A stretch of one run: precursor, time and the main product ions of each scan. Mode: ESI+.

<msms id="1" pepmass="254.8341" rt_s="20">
<mz_values>58.962 68.918 94.040 114.057 122.048 122.094 123.054 125.069 126.077 127.086 136.057 137.042 155.074 158.922 167.116 175.121 194.128 195.112 196.875 197.131 200.043 253.109</mz_values>
<intensity_values>0.072 0.074 0.076 0.066 0.066 0.077 0.186 0.073 0.072 0.080 0.101 0.137 0.076 0.096 0.092 0.075 0.126 1.000 0.106 0.066 0.082 0.071</intensity_values>
</msms>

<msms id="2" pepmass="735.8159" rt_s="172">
<mz_values>126.053 138.052 162.070 186.074 187.086 204.086 205.086 222.099 269.088 301.151 332.187 347.139 424.225 438.022 458.182 479.185 583.032 603.810 605.280 625.484 649.914 714.273</mz_values>
<intensity_values>0.122 0.108 0.225 0.479 0.106 1.000 0.114 0.165 0.167 0.102 0.100 0.100 0.125 0.135 0.125 0.222 0.116 0.106 0.102 0.149 0.116 0.129</intensity_values>
</msms>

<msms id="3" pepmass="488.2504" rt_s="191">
<mz_values>103.052 130.066 144.080 155.089 159.091 170.955 171.073 182.046 186.120 187.084 188.060 196.092 203.102 204.109 230.833 258.161 266.113 278.993 279.136 292.939 393.256 402.280</mz_values>
<intensity_values>0.080 0.125 0.091 0.084 0.202 0.080 0.098 0.094 0.090 0.235 0.076 0.081 1.000 0.092 0.087 0.148 0.094 0.076 0.079 0.077 0.094 0.090</intensity_values>
</msms>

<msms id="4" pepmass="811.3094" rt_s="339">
<mz_values>82.934 180.011 222.110 249.147 367.875 409.161 411.171 422.237 425.135 425.190 426.133 426.205 427.137 430.137 451.108 466.804 481.212 529.596 550.149 566.320 592.966 697.978</mz_values>
<intensity_values>0.071 0.081 0.065 0.068 0.068 0.137 0.064 0.069 1.000 0.108 0.189 0.077 0.130 0.067 0.076 0.071 0.069 0.068 0.065 0.086 0.071 0.064</intensity_values>
</msms>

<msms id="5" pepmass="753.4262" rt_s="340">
<mz_values>133.108 158.910 173.143 175.042 207.994 219.089 224.114 252.105 270.891 279.122 323.098 364.144 385.240 409.165 410.168 425.134 508.968 509.893 530.883 534.870 548.770 561.076</mz_values>
<intensity_values>0.113 0.115 0.133 0.117 0.110 0.142 0.090 0.104 0.122 0.092 0.097 0.104 0.108 1.000 0.146 0.101 0.092 0.090 0.094 0.090 0.119 0.108</intensity_values>
</msms>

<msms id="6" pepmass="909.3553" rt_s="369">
<mz_values>211.986 218.913 274.094 308.879 344.140 344.256 353.137 416.206 437.195 437.261 438.199 439.190 440.202 490.138 491.130 495.149 495.197 496.219 499.156 739.084 851.288 897.004</mz_values>
<intensity_values>0.082 0.091 0.081 0.090 0.108 0.103 0.085 0.082 1.000 0.090 0.453 0.143 0.096 0.088 0.114 0.304 0.120 0.099 0.211 0.093 0.093 0.105</intensity_values>
</msms>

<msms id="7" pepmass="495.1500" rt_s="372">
<mz_values>112.998 124.991 142.949 153.100 157.056 179.033 184.072 208.944 240.963 259.065 302.198 303.969 325.030 341.233 345.942 355.202 380.010 410.286 436.207 437.194 438.195 440.160</mz_values>
<intensity_values>0.097 0.114 0.137 0.084 0.142 0.077 0.214 0.112 0.097 0.081 0.103 0.082 0.103 0.105 0.103 0.107 0.150 0.077 0.116 1.000 0.466 0.096</intensity_values>
</msms>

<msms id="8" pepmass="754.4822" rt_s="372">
<mz_values>102.090 111.071 119.086 131.082 134.966 171.062 213.152 221.128 271.002 285.193 290.125 294.950 359.154 382.246 437.194 438.194 439.191 613.540 634.235 657.294 678.350 741.399</mz_values>
<intensity_values>0.174 0.123 0.141 0.162 0.151 0.188 0.139 0.139 0.132 0.144 0.130 0.137 0.127 0.125 1.000 0.537 0.213 0.144 0.148 0.139 0.134 0.164</intensity_values>
</msms>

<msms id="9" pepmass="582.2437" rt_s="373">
<mz_values>161.103 165.068 166.091 216.900 223.106 226.256 233.137 235.239 256.957 269.068 295.042 364.975 368.153 391.284 413.080 434.999 437.191 438.196 439.205 440.197 468.907 579.250</mz_values>
<intensity_values>0.130 0.132 0.116 0.118 0.172 0.116 0.123 0.114 0.148 0.128 0.132 0.118 0.125 0.160 0.151 0.160 1.000 0.376 0.158 0.132 0.130 0.130</intensity_values>
</msms>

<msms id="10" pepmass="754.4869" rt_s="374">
<mz_values>86.092 97.062 105.005 110.070 125.950 146.979 189.029 201.159 235.119 246.921 291.980 298.037 317.657 341.269 341.306 415.070 437.195 438.197 439.202 561.820 583.968 684.129</mz_values>
<intensity_values>0.108 0.079 0.083 0.081 0.086 0.076 0.087 0.091 0.091 0.105 0.097 0.108 0.094 0.076 0.111 0.081 1.000 0.206 0.125 0.079 0.086 0.086</intensity_values>
</msms>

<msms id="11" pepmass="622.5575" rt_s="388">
<mz_values>91.051 135.009 192.075 197.943 204.107 218.158 220.185 241.222 262.161 268.834 299.249 299.842 320.246 322.271 323.211 323.274 324.277 461.207 464.347 508.040 515.239 565.119</mz_values>
<intensity_values>0.059 0.062 0.048 0.048 0.055 0.059 0.048 0.049 0.069 0.054 0.057 0.050 0.104 1.000 0.048 0.260 0.054 0.055 0.059 0.053 0.048 0.051</intensity_values>
</msms>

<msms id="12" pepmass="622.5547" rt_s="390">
<mz_values>84.044 112.874 141.034 194.105 221.089 291.939 300.286 300.982 310.155 320.260 321.249 322.041 322.271 323.183 323.277 324.283 327.173 355.153 357.047 417.069 480.884 584.193</mz_values>
<intensity_values>0.094 0.090 0.068 0.064 0.067 0.064 0.070 0.080 0.084 0.118 0.122 0.079 1.000 0.068 0.198 0.106 0.090 0.084 0.080 0.072 0.074 0.064</intensity_values>
</msms>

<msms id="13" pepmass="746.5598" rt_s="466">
<mz_values>89.059 135.000 138.055 149.027 177.118 184.073 185.077 193.964 225.002 291.227 306.285 311.302 339.278 387.287 497.304 547.334 565.346 603.535 605.544 614.486 629.867 715.986</mz_values>
<intensity_values>0.335 0.151 0.158 0.144 0.116 1.000 0.116 0.144 0.133 0.127 0.136 0.120 0.129 0.116 0.131 0.129 0.120 0.144 0.195 0.123 0.120 0.125</intensity_values>
</msms>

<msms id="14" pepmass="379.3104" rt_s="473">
<mz_values>93.073 107.083 114.062 132.989 143.084 145.091 173.128 175.150 182.082 183.090 184.072 187.072 189.167 189.998 195.094 201.165 209.108 273.864 287.117 287.231 363.792 379.310</mz_values>
<intensity_values>0.054 0.073 0.056 0.065 0.132 0.057 0.063 0.054 0.167 0.100 0.121 0.062 0.068 0.077 0.059 0.053 0.107 0.062 0.062 0.054 0.062 1.000</intensity_values>
</msms>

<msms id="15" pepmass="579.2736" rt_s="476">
<mz_values>116.073 164.927 206.149 223.885 236.140 253.119 282.033 302.246 304.889 322.309 330.078 363.159 395.365 477.226 530.380 561.256 562.269 562.391 570.577 576.410 577.430 579.276</mz_values>
<intensity_values>0.103 0.135 0.099 0.093 0.099 0.110 0.099 0.110 0.093 0.117 0.115 0.097 0.146 0.093 0.112 0.130 0.119 0.099 0.106 0.101 0.097 1.000</intensity_values>
</msms>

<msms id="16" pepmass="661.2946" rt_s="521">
<mz_values>95.076 124.075 125.091 146.098 169.089 178.892 184.080 191.178 212.171 217.161 221.118 256.136 284.854 335.219 336.224 337.019 608.395 613.481 658.507 659.287 659.380 661.293</mz_values>
<intensity_values>0.044 0.040 0.053 0.040 0.047 0.053 0.043 0.045 0.049 0.046 0.053 0.056 0.041 0.075 0.045 0.065 0.044 0.043 0.046 1.000 0.067 0.120</intensity_values>
</msms>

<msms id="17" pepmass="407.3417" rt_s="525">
<mz_values>96.087 104.115 107.079 107.965 124.997 155.082 156.091 170.078 182.087 184.072 195.096 195.129 229.196 244.904 264.265 294.196 345.277 352.312 391.433 405.288 405.380 407.343</mz_values>
<intensity_values>0.053 0.061 0.054 0.056 0.128 0.053 0.067 0.063 0.122 0.278 0.093 0.065 0.068 0.052 0.104 0.068 0.069 0.073 0.051 0.051 0.056 1.000</intensity_values>
</msms>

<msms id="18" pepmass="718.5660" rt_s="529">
<mz_values>86.096 111.103 120.966 161.022 184.072 185.076 244.168 250.136 260.221 306.248 306.287 345.247 401.244 403.210 411.277 425.393 461.230 570.140 576.510 577.516 600.460 638.990</mz_values>
<intensity_values>0.077 0.104 0.114 0.108 1.000 0.141 0.116 0.102 0.089 0.081 0.081 0.081 0.087 0.086 0.101 0.093 0.099 0.078 0.135 0.152 0.095 0.081</intensity_values>
</msms>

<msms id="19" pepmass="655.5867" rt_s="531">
<mz_values>107.967 117.933 138.122 172.031 199.114 229.142 239.010 242.842 264.268 276.039 278.173 278.986 291.091 339.287 340.285 361.316 367.277 387.925 402.268 405.240 571.484 594.458</mz_values>
<intensity_values>0.116 0.169 0.135 0.142 0.113 0.159 0.135 0.111 0.159 0.113 0.161 0.123 0.135 1.000 0.284 0.120 0.128 0.157 0.125 0.135 0.125 0.130</intensity_values>
</msms>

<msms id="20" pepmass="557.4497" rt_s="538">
<mz_values>120.965 150.085 182.119 187.036 188.057 227.034 241.117 258.217 294.301 301.211 302.214 341.304 342.239 373.090 380.370 397.359 432.320 451.272 470.337 489.309 517.341 517.375</mz_values>
<intensity_values>0.106 0.112 0.086 0.087 0.081 0.089 0.089 0.090 0.081 1.000 0.291 0.082 0.092 0.090 0.090 0.087 0.087 0.092 0.093 0.106 0.082 0.086</intensity_values>
</msms>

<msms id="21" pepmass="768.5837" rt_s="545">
<mz_values>95.081 124.077 146.980 164.986 184.073 387.264 389.312 467.363 483.320 489.321 494.398 561.531 563.538 584.679 614.496 627.531 707.492 708.512 709.510 711.532 766.565 768.591</mz_values>
<intensity_values>0.112 0.112 0.285 0.163 1.000 0.108 0.158 0.131 0.134 0.168 0.115 0.180 0.132 0.112 0.115 0.153 0.174 0.136 0.282 0.163 0.208 0.201</intensity_values>
</msms>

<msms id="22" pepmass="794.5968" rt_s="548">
<mz_values>109.098 134.106 184.073 221.142 324.124 332.263 339.292 341.309 353.294 358.303 509.395 541.497 605.549 606.552 607.092 614.537 673.497 732.478 760.392 791.533 791.572 792.578</mz_values>
<intensity_values>0.117 0.105 1.000 0.102 0.105 0.109 0.224 0.112 0.126 0.112 0.103 0.107 0.638 0.361 0.100 0.100 0.103 0.102 0.098 0.103 0.098 0.119</intensity_values>
</msms>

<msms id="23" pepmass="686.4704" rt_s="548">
<mz_values>111.079 155.074 163.115 163.150 173.122 227.127 229.138 269.174 282.276 282.801 285.237 337.274 340.293 351.271 354.247 385.361 401.296 531.403 589.467 615.526 684.449 686.463</mz_values>
<intensity_values>0.344 0.403 0.333 0.408 0.688 0.516 0.564 0.521 0.344 0.328 0.365 0.596 0.382 0.371 0.392 0.392 0.382 0.468 0.349 0.349 0.532 1.000</intensity_values>
</msms>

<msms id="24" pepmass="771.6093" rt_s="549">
<mz_values>121.099 125.000 127.111 127.145 166.055 183.975 184.072 185.073 195.002 204.082 210.051 254.050 264.268 283.239 382.312 391.363 405.324 411.353 523.362 580.529 768.490 771.617</mz_values>
<intensity_values>0.058 0.060 0.068 0.058 0.056 0.091 1.000 0.218 0.080 0.076 0.055 0.056 0.129 0.059 0.069 0.066 0.068 0.061 0.058 0.061 0.089 0.073</intensity_values>
</msms>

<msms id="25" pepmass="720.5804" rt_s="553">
<mz_values>86.094 104.106 125.999 131.088 159.115 171.101 182.975 184.072 184.893 185.074 193.002 219.098 263.213 287.117 308.296 312.298 313.275 374.173 381.293 550.363 577.525 643.433</mz_values>
<intensity_values>0.071 0.082 0.080 0.070 0.069 0.069 0.071 1.000 0.070 0.099 0.069 0.073 0.068 0.070 0.088 0.076 0.067 0.078 0.068 0.067 0.100 0.069</intensity_values>
</msms>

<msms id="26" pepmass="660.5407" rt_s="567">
<mz_values>109.098 110.093 133.098 137.136 139.106 177.108 217.194 227.126 229.145 239.234 269.177 277.214 313.273 314.279 314.697 369.268 467.375 469.379 483.357 507.404 508.405 589.489</mz_values>
<intensity_values>0.134 0.116 0.189 0.114 0.132 0.114 0.114 0.394 0.256 0.166 0.194 0.171 1.000 0.127 0.131 0.122 0.354 0.216 0.137 0.364 0.144 0.183</intensity_values>
</msms>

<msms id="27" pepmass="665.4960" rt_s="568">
<mz_values>123.076 125.127 133.083 189.128 195.104 204.091 205.106 229.139 230.148 265.271 277.224 293.211 303.170 313.278 353.230 409.255 468.372 494.348 566.396 662.471 663.478 665.496</mz_values>
<intensity_values>0.043 0.035 0.034 0.040 0.035 0.034 0.046 0.061 0.037 0.039 0.034 0.035 0.035 0.050 0.081 0.039 0.036 0.035 0.036 0.035 0.069 1.000</intensity_values>
</msms>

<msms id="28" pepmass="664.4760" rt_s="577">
<mz_values>87.041 117.089 171.085 203.129 229.139 233.180 256.190 261.169 277.216 313.733 314.279 373.236 467.367 546.974 617.421 627.488 645.475 661.464 661.514 662.465 662.547 664.481</mz_values>
<intensity_values>0.311 0.229 0.133 0.158 0.137 0.238 0.133 0.163 0.310 0.141 0.178 0.141 0.161 0.133 0.133 0.257 0.150 0.463 0.167 0.201 0.248 1.000</intensity_values>
</msms>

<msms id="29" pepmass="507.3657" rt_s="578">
<mz_values>109.075 109.100 116.993 152.066 163.039 174.149 175.142 184.890 194.103 195.095 203.140 243.171 269.176 282.103 283.179 337.184 341.310 342.295 343.307 390.290 505.379 507.365</mz_values>
<intensity_values>0.126 0.133 0.089 0.089 0.109 0.133 0.091 0.088 0.137 0.215 0.107 0.095 0.102 0.110 0.116 0.089 0.100 0.110 0.086 0.096 0.163 1.000</intensity_values>
</msms>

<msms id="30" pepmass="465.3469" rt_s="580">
<mz_values>133.084 180.101 182.080 183.091 185.111 195.065 223.127 225.231 266.288 267.285 279.285 320.328 326.361 327.303 377.297 378.295 405.290 406.291 408.391 423.308 424.311 425.290</mz_values>
<intensity_values>0.105 0.129 0.125 0.107 0.149 0.119 0.131 0.117 0.115 0.111 0.117 0.133 0.113 0.165 1.000 0.268 0.777 0.306 0.143 0.239 0.227 0.221</intensity_values>
</msms>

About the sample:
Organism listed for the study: Homo sapiens
Mass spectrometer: maXis
Preparation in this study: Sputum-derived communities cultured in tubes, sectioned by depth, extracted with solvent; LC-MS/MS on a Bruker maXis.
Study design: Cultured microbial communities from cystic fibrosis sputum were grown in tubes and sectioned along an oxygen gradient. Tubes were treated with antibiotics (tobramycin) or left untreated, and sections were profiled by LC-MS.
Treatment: untreated
Material: sputum culture section
Project: 3D WinCF Tubes
MassIVE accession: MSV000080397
